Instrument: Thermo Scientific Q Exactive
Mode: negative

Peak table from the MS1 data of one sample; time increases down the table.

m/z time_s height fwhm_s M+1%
379.091 693 5.3e4 10 -
143.915 693 5.2e4 24 -
123.056 693 4.5e4 112 -
255.132 694 3.3e5 11 -
233.150 694 1.9e5 8 -
221.800 694 1.8e5 14 -
254.106 694 1.7e5 14 -
331.118 694 1.4e5 13 -
289.108 694 1.4e5 11 -
205.867 694 1.2e5 14 -
95.980 694 1.2e5 30 -
120.016 694 1.1e5 18 -
100.933 694 1.0e5 10 -
123.946 694 9.5e4 40 -
155.082 694 9.1e4 11 -
96.977 694 7.8e4 27 -
415.067 694 6.2e4 10 -
225.051 694 5.7e4 14 -
356.063 694 5.4e4 26 -
251.067 694 5.3e4 13 -
164.035 694 5.0e4 31 -
280.077 694 4.8e4 16 -
220.146 694 4.5e4 13 -
258.921 694 4.3e4 17 -
99.045 694 4.3e4 17 -
352.212 694 4.1e4 30 -
214.833 696 4.0e5 13 -
76.970 696 2.4e5 30 -
379.112 696 2.0e5 8 -
223.798 696 1.6e5 15 -
205.004 696 1.5e5 11 -
215.996 696 1.3e5 14 -
236.105 696 1.2e5 20 -
236.095 696 9.4e4 11 -
180.144 696 8.9e4 10 -
214.048 696 8.0e4 14 -
315.113 696 7.8e4 10 -
192.061 696 7.4e4 7 -
200.054 696 7.1e4 13 -
207.002 696 5.8e4 8 -
240.022 696 5.4e4 17 -
242.051 696 5.1e4 13 -
327.181 696 4.9e4 20 -
309.170 696 4.4e4 11 -
156.064 697 1.8e5 13 -
117.035 697 1.6e5 10 -
174.030 697 1.4e5 17 -
203.868 697 1.1e5 17 -
116.053 697 1.1e5 7 -
114.056 697 1.1e5 17 -
215.032 697 9.0e4 14 -
122.024 697 7.8e4 11 -
292.033 697 7.2e4 16 -
238.067 697 6.6e4 16 -
80.916 697 6.5e4 44 -
139.043 697 6.1e4 13 -
220.970 697 5.8e4 16 -
94.925 697 5.8e4 19 -
352.093 697 5.6e4 7 -
116.095 697 5.5e4 13 -
74.024 697 5.4e4 9 -
371.111 697 5.3e4 16 -
302.155 697 4.9e4 10 -
180.041 697 4.2e4 23 -
135.894 699 2.4e5 26 -
116.086 699 1.3e5 7 -
173.056 699 1.1e5 9 -
356.171 699 9.3e4 24 -
157.098 699 9.0e4 13 -
137.891 699 8.6e4 26 -
121.014 699 7.8e4 18 -
173.957 699 6.6e4 14 -
78.918 699 5.2e4 26 -
180.030 699 5.0e4 23 -
251.097 699 4.5e4 6 -
225.015 700 2.7e5 31 -
171.066 700 2.0e5 13 -
148.906 700 1.0e5 24 -
173.004 700 9.5e4 20 -
92.928 700 9.4e4 17 -
235.181 700 6.4e4 24 -
329.152 700 4.8e4 17 -
210.931 701 2.6e5 23 -
232.979 701 1.1e5 28 -
166.014 701 8.8e4 38 -
137.024 701 6.8e4 63 -
209.934 701 6.7e4 21 -
121.944 701 6.6e4 20 -
413.121 701 4.2e4 16 -
135.045 703 1.8e5 54 -
286.911 703 8.9e4 17 -
290.036 703 5.7e4 20 -
237.950 703 4.9e4 26 -
145.050 703 4.4e4 89 -
232.924 704 7.7e4 17 -
314.053 704 7.4e4 17 -
154.947 706 3.4e5 27 -
250.981 706 1.8e5 27 -
195.905 706 1.7e5 23 -
224.056 706 7.8e4 10 -
252.978 706 6.7e4 24 -
188.905 706 5.8e4 30 -
176.983 706 5.0e4 19 -
288.909 706 4.3e4 13 -
138.019 707 3.3e5 323 9
313.931 707 1.8e5 16 -
174.954 707 4.8e4 27 -
116.032 709 4.2e5 9 -
99.006 709 2.2e5 31 -
196.994 709 2.1e5 17 -
272.883 709 1.1e5 14 -
192.911 709 6.2e4 20 -
201.049 709 6.0e4 20 -
278.000 710 3.6e5 27 -
165.019 710 3.0e5 14 7
236.952 710 2.8e5 19 -
181.009 710 8.8e4 17 -
143.991 710 5.5e4 20 -
141.070 710 5.0e4 20 -
123.946 710 4.2e4 13 -
204.970 710 4.2e4 12 -
187.097 712 1.3e5 10 -
256.995 712 8.7e4 13 -
320.047 712 6.8e4 13 -
240.964 712 5.2e4 13 -
348.139 714 3.4e5 10 9
347.140 714 9.1e4 9 -
285.001 716 2.7e5 7 -
312.988 716 1.3e5 16 -
116.972 716 1.2e5 27 -
192.958 716 1.1e5 24 -
220.947 717 3.6e5 6 -
289.049 717 1.2e5 13 -
475.132 717 1.1e5 14 -
407.136 717 8.2e4 36 -
207.058 717 7.1e4 9 -
145.030 717 6.6e4 15 -
140.963 717 5.9e4 21 -
265.002 717 5.2e4 15 -
123.858 717 5.1e4 23 -
73.029 719 4.7e5 125 -
74.999 719 3.5e5 6 -
283.141 719 8.9e4 10 -
240.155 719 6.3e4 9 -
221.800 719 6.1e4 18 -
425.068 719 5.5e4 10 -
331.096 719 4.6e4 7 -
229.009 719 4.2e4 33 -
72.993 720 4.9e5 10 -
87.027 720 3.3e5 6 -
470.227 720 3.2e5 14 -
160.089 720 1.2e5 14 -
122.024 720 6.8e4 23 -
534.222 720 6.3e4 13 -
261.083 720 5.9e4 17 -
469.224 720 5.7e4 11 -
223.798 720 5.5e4 8 -
219.007 720 4.9e4 31 -
203.032 720 4.2e4 13 -
110.045 722 1.8e5 6 -
185.154 723 3.8e5 17 -
222.943 723 1.6e5 10 -
156.027 723 1.4e5 39 -
183.993 723 1.3e5 7 -
222.059 723 8.2e4 8 -
403.086 723 6.4e4 22 -
242.051 723 6.0e4 17 -
219.945 723 5.1e4 26 -
120.987 723 5.0e4 24 -
130.059 723 4.7e4 22 -
74.003 724 3.4e5 6 -
117.999 724 2.5e5 6 -
166.996 724 1.9e5 10 -
105.003 724 1.7e5 10 -
401.115 724 1.5e5 21 -
211.072 724 1.4e5 28 -
205.867 724 1.1e5 11 -
267.000 724 6.9e4 15 -
215.014 724 5.9e4 10 -
543.191 724 5.9e4 10 -
185.123 724 5.4e4 19 -
220.153 724 4.6e4 28 -
196.061 726 3.2e5 29 -
267.079 726 3.0e5 35 -
143.023 726 2.7e5 15 -
281.107 726 2.4e5 21 -
223.157 726 2.1e5 13 -
248.196 726 1.7e5 22 -
365.146 726 1.6e5 21 -
350.155 726 9.9e4 25 -
382.144 726 9.6e4 14 -
402.107 726 9.5e4 13 -
275.108 726 9.5e4 21 -
563.229 726 9.3e4 26 -
230.078 726 8.8e4 8 -
301.151 726 8.3e4 14 -
258.073 726 7.4e4 7 -
246.064 726 7.1e4 20 -
301.123 726 6.0e4 12 -
118.082 727 3.8e5 8 -
123.092 727 3.6e5 11 -
225.054 727 3.4e5 24 -
184.153 727 2.1e5 15 -
219.046 727 2.0e5 29 -
149.113 727 2.0e5 11 -
413.115 727 1.8e5 17 -
267.066 727 1.2e5 11 -
159.077 727 1.0e5 21 -
201.071 727 1.0e5 10 -
116.025 727 9.4e4 18 -
379.382 727 9.3e4 8 -
86.024 727 8.7e4 10 -
91.003 727 7.6e4 13 -
99.020 727 7.1e4 17 -
251.097 727 6.7e4 21 -
167.135 729 2.8e5 11 -
105.072 729 2.5e5 12 -
89.015 729 2.4e5 19 -
371.389 729 1.8e5 11 -
232.013 729 1.5e5 17 -
200.020 729 1.2e5 6 -
136.024 729 1.2e5 19 -
168.066 729 8.2e4 10 -
75.028 729 6.8e4 10 -
273.103 729 6.6e4 7 -
127.040 729 6.3e4 30 -
110.045 730 4.1e5 8 -
214.833 730 2.3e5 29 -
215.032 730 1.9e5 28 -
107.042 730 1.5e5 18 -
249.068 730 9.9e4 31 -
199.055 730 9.2e4 7 -
116.033 730 8.7e4 12 -
154.001 730 7.7e4 14 -
89.016 730 7.2e4 19 -
103.022 731 4.9e5 19 -
123.004 731 4.7e5 15 -
102.046 731 4.0e5 21 -
186.077 731 3.6e5 18 -
169.069 731 3.5e5 19 -
105.003 731 3.5e5 17 -
343.065 731 3.2e5 26 -
327.087 731 3.2e5 28 -
564.224 731 2.6e5 21 -
148.996 731 2.6e5 15 -
120.045 731 2.3e5 17 -
222.943 731 2.1e5 19 -
277.087 731 1.9e5 28 -
90.027 731 1.6e5 15 -
287.089 731 1.5e5 14 -
136.001 731 1.3e5 14 -
307.113 731 1.3e5 14 -
205.051 731 1.1e5 34 -
89.991 731 9.9e4 14 -
343.074 731 8.4e4 18 -
283.053 731 8.1e4 21 -
217.029 731 7.5e4 21 -
143.035 731 7.2e4 18 -
453.149 731 6.5e4 12 -
130.039 731 5.6e4 34 -
120.056 733 5.0e5 18 -
91.058 733 3.1e5 18 -
370.930 733 2.8e5 12 -
316.170 733 2.7e5 17 -
88.039 733 2.5e5 19 -
212.834 733 2.4e5 31 -
365.139 733 2.1e5 18 -
334.127 733 2.0e5 21 -
151.059 733 1.9e5 21 -
76.028 733 1.8e5 17 -
270.092 733 1.2e5 10 -
75.063 733 1.2e5 7 -
149.045 733 1.1e5 12 -
378.909 733 1.1e5 24 -
557.242 733 8.6e4 4 -
154.001 733 8.4e4 15 -
402.161 733 8.1e4 18 -
71.032 733 4.3e4 12 -
369.152 734 4.1e5 18 -
243.090 734 3.6e5 17 -
371.385 734 2.4e5 10 -
99.027 734 2.3e5 18 -
86.051 734 2.2e5 22 -
229.066 734 2.1e5 19 -
278.117 734 1.8e5 15 -
214.072 734 1.4e5 15 -
453.162 734 1.4e5 22 -
281.037 734 1.3e5 10 -
393.141 734 1.1e5 8 -
373.125 734 1.0e5 14 -
317.117 734 9.9e4 15 -
138.056 734 8.7e4 19 -
182.066 734 8.2e4 18 -
308.128 734 8.2e4 14 -
143.011 734 7.9e4 24 -
353.149 734 7.9e4 19 -
147.048 734 7.7e4 11 -
117.033 735 4.1e5 21 -
167.134 735 3.8e5 10 -
479.258 735 3.6e5 26 24
104.062 735 3.2e5 19 -
239.077 735 3.2e5 18 -
228.082 735 2.4e5 19 -
113.024 735 2.3e5 11 -
564.232 735 2.0e5 24 -
261.092 735 1.9e5 15 -
223.155 735 1.9e5 24 -
377.138 735 1.8e5 22 -
430.176 735 1.7e5 12 -
71.013 735 1.5e5 18 -
203.868 735 1.4e5 24 -
165.059 735 1.3e5 11 -
156.066 735 1.2e5 19 -
161.045 735 1.2e5 10 -
103.031 735 9.2e4 7 -
372.160 735 8.5e4 7 -
329.085 735 7.7e4 10 -
102.019 735 4.4e4 11 -
186.082 737 4.5e5 19 -
153.059 737 4.2e5 19 -
77.015 737 2.7e5 21 -
119.035 737 1.9e5 32 -
232.076 737 1.7e5 19 -
130.041 737 1.5e5 21 -
93.038 737 1.2e5 7 -
232.084 737 1.2e5 18 -
379.379 737 1.0e5 17 -
174.037 737 1.0e5 7 -
168.069 737 7.4e4 14 -
116.034 737 6.8e4 15 -
74.003 738 3.8e5 10 -
220.949 738 3.5e5 10 -
227.086 738 3.3e5 19 -
118.001 738 2.7e5 11 -
123.005 738 2.5e5 10 -
166.998 738 2.1e5 10 -
105.004 738 1.9e5 10 -
183.994 738 1.4e5 10 -
222.945 738 1.1e5 10 -
135.050 738 1.0e5 39 -
185.040 738 8.7e4 14 -
223.137 738 6.5e4 28 -
144.066 738 6.3e4 22 -
185.030 738 6.1e4 10 -
210.076 738 5.9e4 10 -
221.158 740 3.3e5 20 -
120.045 740 1.6e5 7 -
121.032 740 1.5e5 24 -
152.055 740 1.4e5 22 -
247.947 740 1.2e5 7 -
118.030 740 5.2e4 136 -
91.003 740 4.6e4 10 -
212.067 741 2.5e5 23 -
164.071 741 2.2e5 45 -
243.081 741 1.3e5 23 -
128.071 741 8.4e4 21 -
168.041 741 8.2e4 23 -
145.030 741 6.7e4 23 -
216.900 741 5.8e4 11 -
250.023 741 5.4e4 31 -
181.054 741 5.4e4 24 -
213.186 741 5.3e4 46 -
138.067 741 5.3e4 6 -
242.052 741 4.6e4 16 -
249.075 741 4.2e4 18 -
183.060 742 2.6e5 27 -
143.023 742 2.1e5 17 -
475.132 742 8.4e4 16 -
142.051 742 8.0e4 33 -
134.036 742 5.8e4 37 -
567.233 742 5.3e4 7 -
108.045 742 4.9e4 43 -
400.155 742 4.9e4 25 -
267.000 742 4.4e4 23 -
165.019 744 3.4e5 8 8
158.939 744 1.9e5 11 -
262.122 744 1.5e5 10 -
152.046 744 1.2e5 25 -
322.144 744 9.3e4 10 -
137.027 744 8.1e4 19 -
114.056 744 5.6e4 21 -
108.029 744 4.5e4 26 -
221.800 744 4.4e4 10 -
197.039 745 1.5e5 23 -
331.096 745 7.2e4 10 -
141.070 745 5.8e4 8 -
217.105 745 5.2e4 31 -
300.096 745 4.9e4 6 -
130.134 745 4.7e4 28 -
133.052 745 4.7e4 129 -
289.050 747 1.4e5 13 -
134.866 747 1.2e5 30 -
298.099 747 1.2e5 10 -
136.863 747 7.9e4 20 -
207.058 747 5.2e4 13 -
222.134 748 4.9e5 42 -
244.113 748 3.1e5 24 -
112.985 748 1.2e5 136 -
425.068 748 4.5e4 23 -
377.129 748 4.2e4 9 -
